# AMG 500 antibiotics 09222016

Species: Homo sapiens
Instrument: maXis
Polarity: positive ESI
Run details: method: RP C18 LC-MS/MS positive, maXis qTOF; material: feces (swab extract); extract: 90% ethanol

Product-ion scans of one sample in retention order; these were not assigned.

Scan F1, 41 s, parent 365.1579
(97.0624) 25
(108.9582) 25
(133.9749) 29
(134.0714) 25
(145.0646) 27
(165.8096) 21
(169.1008) 21
(185.1074) 24
(186.1200) 22
(234.0687) 23
(241.0125) 23
(251.1122) 22
(284.1106) 25
(318.0150) 24
(321.1166) 21
(348.0092) 23
(363.1649) 441
(365.1574) 1000

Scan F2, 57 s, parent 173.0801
(83.0849) 157
(84.0821) 107
(101.0555) 98
(132.0051) 95
(150.0277) 89
(155.9686) 47
(156.1049) 71
(168.0311) 104
(173.0799) 1000

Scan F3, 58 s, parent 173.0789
(84.9604) 203
(85.9488) 148
(88.0157) 108
(95.0490) 116
(111.0144) 90
(123.0484) 70
(125.9859) 108
(127.0032) 93
(131.9503) 96
(132.0057) 87
(138.9955) 90
(148.9760) 172
(149.9420) 76
(150.0163) 172
(173.0778) 1000

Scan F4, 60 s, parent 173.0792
(74.9299) 84
(84.9628) 165
(90.0573) 142
(102.9731) 159
(103.0818) 155
(111.0794) 84
(122.0218) 123
(127.0415) 65
(131.9296) 91
(131.9495) 87
(142.9556) 97
(143.9945) 84
(149.9453) 110
(150.0140) 159
(150.9635) 107
(159.0367) 223
(161.0135) 100
(173.0803) 1000

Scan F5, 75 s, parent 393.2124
(89.0611) 102
(126.0914) 76
(139.0957) 84
(178.9833) 74
(192.0251) 69
(196.0089) 87
(196.0988) 106
(229.0353) 71
(261.7206) 117
(293.0312) 74
(327.1578) 219
(334.2697) 95
(338.8598) 80
(341.2568) 74
(351.0331) 89
(353.0806) 89
(391.2062) 69
(393.2090) 1000

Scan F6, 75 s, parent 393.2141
(186.0361) 141
(195.0944) 179
(228.0614) 141
(242.8603) 149
(255.0508) 137
(262.1310) 145
(277.0247) 134
(286.1160) 160
(299.0819) 149
(327.1619) 126
(329.1891) 198
(346.1874) 153
(347.1925) 218
(359.2614) 206
(370.2042) 252
(377.8086) 141
(389.1998) 183
(393.2113) 1000

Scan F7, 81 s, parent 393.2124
(141.0020) 90
(149.0285) 197
(169.0334) 85
(186.9325) 81
(193.0350) 97
(211.1990) 85
(245.1483) 95
(247.0658) 85
(263.0580) 92
(264.0283) 85
(277.1138) 104
(289.0837) 123
(295.1717) 85
(296.0936) 88
(326.0505) 92
(345.2267) 85
(347.1930) 232
(393.2096) 1000

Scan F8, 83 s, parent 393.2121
(150.0351) 71
(169.9980) 53
(185.0915) 76
(207.0532) 89
(226.0061) 79
(236.0471) 53
(248.1021) 53
(302.1568) 49
(312.9958) 63
(327.1673) 61
(329.1918) 73
(335.3983) 54
(345.2005) 56
(347.1810) 84
(355.1559) 77
(371.1743) 54
(391.1820) 92
(393.2093) 1000

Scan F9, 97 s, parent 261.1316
(84.0851) 130
(86.0955) 104
(102.9680) 111
(150.9827) 104
(189.8931) 85
(196.9209) 93
(214.0809) 148
(216.1082) 93
(219.9354) 93
(232.0839) 144
(235.0872) 107
(261.1291) 1000

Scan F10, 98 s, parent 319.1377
(124.0728) 59
(127.0578) 145
(165.1744) 204
(169.9074) 95
(172.1010) 199
(182.0829) 109
(209.1187) 190
(224.1572) 145
(254.9981) 158
(258.9110) 217
(259.9442) 109
(261.1312) 154
(265.0887) 154
(290.0794) 208
(296.1075) 149
(317.1615) 127
(317.2836) 81
(319.1385) 1000

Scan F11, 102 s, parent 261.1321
(84.0775) 116
(154.0630) 129
(163.9178) 98
(165.1301) 55
(176.9811) 106
(190.0480) 95
(190.9682) 103
(198.0992) 55
(201.0904) 69
(211.0385) 82
(226.8693) 69
(250.0991) 74
(261.1320) 1000

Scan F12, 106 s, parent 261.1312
(84.0800) 113
(87.0447) 124
(107.0482) 156
(111.0465) 153
(144.0438) 167
(158.1172) 113
(188.0713) 116
(214.9791) 171
(221.9108) 113
(232.0918) 127
(233.0620) 98
(235.0492) 98
(240.9525) 164
(242.0871) 105
(244.0964) 146
(250.0948) 120
(253.0473) 102
(261.1330) 1000

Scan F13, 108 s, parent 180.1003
(84.9600) 68
(96.0568) 66
(111.9706) 99
(113.9864) 124
(117.9805) 70
(118.0307) 89
(119.0877) 52
(120.0533) 46
(129.9835) 83
(134.9587) 50
(139.9643) 112
(157.0430) 64
(157.9761) 362
(180.1031) 1000

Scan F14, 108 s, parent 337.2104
(97.0670) 81
(129.9729) 72
(133.0535) 74
(138.9834) 67
(151.0953) 77
(151.9922) 91
(156.9868) 74
(163.0024) 77
(164.0815) 65
(180.1021) 1000
(198.1021) 84
(211.0777) 91
(245.1010) 81
(248.0156) 67
(294.9208) 69
(331.1381) 84
(331.2142) 148
(335.0924) 77

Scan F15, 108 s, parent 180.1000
(84.9611) 221
(86.0988) 101
(95.0833) 58
(95.9743) 151
(109.9897) 90
(111.9603) 78
(120.0794) 80
(137.0268) 93
(146.9785) 75
(157.9735) 445
(158.0802) 146
(168.0536) 93
(180.1014) 1000

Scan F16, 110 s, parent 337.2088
(84.9612) 107
(142.0074) 104
(147.9844) 151
(151.0336) 120
(158.1195) 123
(180.0999) 1000
(181.1082) 117
(189.0421) 95
(198.1133) 136
(229.1821) 110
(249.0396) 268
(257.0680) 104
(274.0602) 136
(313.1330) 101
(317.1878) 123
(317.9183) 104
(319.1094) 107
(331.1413) 114

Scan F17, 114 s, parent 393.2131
(121.0265) 66
(141.9986) 69
(146.9874) 82
(155.0181) 64
(176.9216) 101
(192.9405) 62
(200.1709) 73
(235.1024) 60
(245.1324) 60
(277.1725) 73
(304.2159) 69
(312.2160) 71
(314.1971) 67
(325.1368) 64
(347.0767) 103
(347.1892) 157
(365.1926) 88
(393.2077) 1000

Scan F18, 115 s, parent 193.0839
(116.9987) 141
(120.0816) 149
(127.9860) 125
(145.9957) 129
(150.0596) 153
(164.9548) 109
(172.0123) 97
(173.9692) 109
(175.0974) 202
(182.9524) 169
(193.0834) 1000

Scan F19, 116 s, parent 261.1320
(120.0820) 66
(121.0136) 88
(135.9773) 61
(142.0704) 125
(144.0836) 54
(170.9704) 84
(198.1888) 101
(214.1087) 79
(214.9370) 91
(229.1222) 101
(232.0852) 39
(237.0024) 49
(244.1718) 29
(246.0569) 79
(258.1244) 59
(259.1216) 76
(261.1297) 1000

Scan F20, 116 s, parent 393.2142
(90.9488) 73
(116.0611) 89
(149.0358) 85
(157.0843) 107
(180.0091) 76
(230.1382) 89
(249.0625) 94
(261.1288) 80
(262.0578) 80
(271.0399) 80
(293.1191) 80
(313.0900) 76
(338.4154) 76
(341.6563) 80
(346.1982) 76
(347.1879) 82
(365.1884) 100
(393.2096) 1000

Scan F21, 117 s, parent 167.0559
(84.9611) 1000
(97.0692) 75
(102.9692) 238
(109.0649) 78
(120.9814) 59
(121.0604) 33
(125.0714) 68
(125.9573) 92
(125.9843) 64
(133.0198) 118
(138.9919) 104
(140.9525) 75
(143.9968) 73
(144.9957) 66
(148.0937) 71
(156.9700) 68
(162.0114) 82

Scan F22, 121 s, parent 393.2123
(84.9573) 90
(134.0796) 106
(199.0125) 93
(199.1693) 93
(203.0949) 123
(227.0209) 93
(246.1472) 93
(280.0070) 93
(310.0973) 134
(322.1068) 123
(327.1402) 90
(329.1809) 161
(340.9285) 90
(347.1898) 286
(365.2013) 226
(368.0567) 98
(390.9527) 101
(393.2093) 1000

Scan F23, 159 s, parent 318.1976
(80.0558) 229
(87.0456) 71
(89.0606) 1000
(90.0640) 61
(102.0682) 260
(111.0744) 83
(124.0817) 196
(133.0861) 542
(134.0912) 26
(146.0935) 70
(155.1015) 125
(177.1126) 159
(196.0992) 37
(221.1386) 30
(239.1477) 27
(281.1487) 32
(283.1808) 27
(299.1662) 26

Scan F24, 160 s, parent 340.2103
(80.0557) 154
(87.0457) 79
(89.0610) 1000
(90.0636) 43
(102.0685) 221
(107.0722) 38
(111.0736) 65
(124.0826) 139
(129.0708) 17
(133.0614) 14
(133.0863) 587
(135.1020) 16
(146.0947) 39
(155.1005) 90
(164.1044) 29
(175.0963) 23
(177.1123) 169
(239.1466) 20

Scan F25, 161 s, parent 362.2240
(80.0563) 254
(87.0456) 95
(89.0613) 1000
(90.0642) 38
(102.0691) 207
(107.0711) 33
(111.0738) 60
(124.0817) 123
(133.0872) 760
(134.0910) 40
(146.0961) 82
(155.1009) 86
(168.1080) 39
(175.0971) 51
(177.1124) 188
(221.1329) 48
(239.1517) 36
(360.1893) 38

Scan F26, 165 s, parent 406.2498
(80.0545) 128
(87.0458) 124
(89.0597) 658
(102.0692) 197
(124.0811) 261
(133.0862) 1000
(155.1017) 148
(177.1133) 212
(188.0792) 64
(205.0986) 93
(210.1112) 55
(225.0821) 55
(228.0893) 83
(262.1013) 60
(265.1700) 72
(297.1910) 55
(323.1309) 56
(404.2165) 116

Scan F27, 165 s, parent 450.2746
(80.0565) 172
(85.0667) 61
(87.0463) 100
(89.0615) 999
(102.0680) 92
(124.0798) 158
(133.0869) 1000
(134.0891) 57
(155.0985) 49
(168.1111) 61
(175.0922) 62
(177.1129) 268
(188.1037) 57
(210.1186) 75
(283.1779) 55
(447.2451) 96
(447.3117) 52
(448.2335) 77

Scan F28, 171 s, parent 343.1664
(87.0418) 66
(133.0873) 56
(137.0609) 81
(141.0951) 39
(143.0740) 63
(162.1396) 40
(179.1231) 38
(194.1359) 60
(269.1998) 41
(307.1646) 54
(323.1460) 38
(323.1850) 44
(327.1763) 41
(327.2030) 61
(332.7106) 70
(341.2047) 103
(341.2445) 75
(343.1684) 1000

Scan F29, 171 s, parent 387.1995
(89.0608) 20
(97.0962) 10
(102.0610) 10
(107.0633) 10
(133.0662) 9
(133.0880) 15
(147.1184) 12
(177.1104) 10
(179.0864) 11
(193.1005) 14
(197.1306) 9
(258.1243) 10
(297.1368) 11
(331.1635) 11
(371.2306) 10
(378.2136) 10
(385.2320) 18
(387.1982) 1000

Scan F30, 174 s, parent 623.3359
(121.0648) 13
(301.1555) 19
(301.1776) 15
(305.1541) 11
(323.1629) 1000
(324.1662) 166
(325.1702) 30
(341.1724) 298
(342.1754) 59
(343.1827) 11
(364.1923) 21
(621.3403) 11
(623.3429) 20
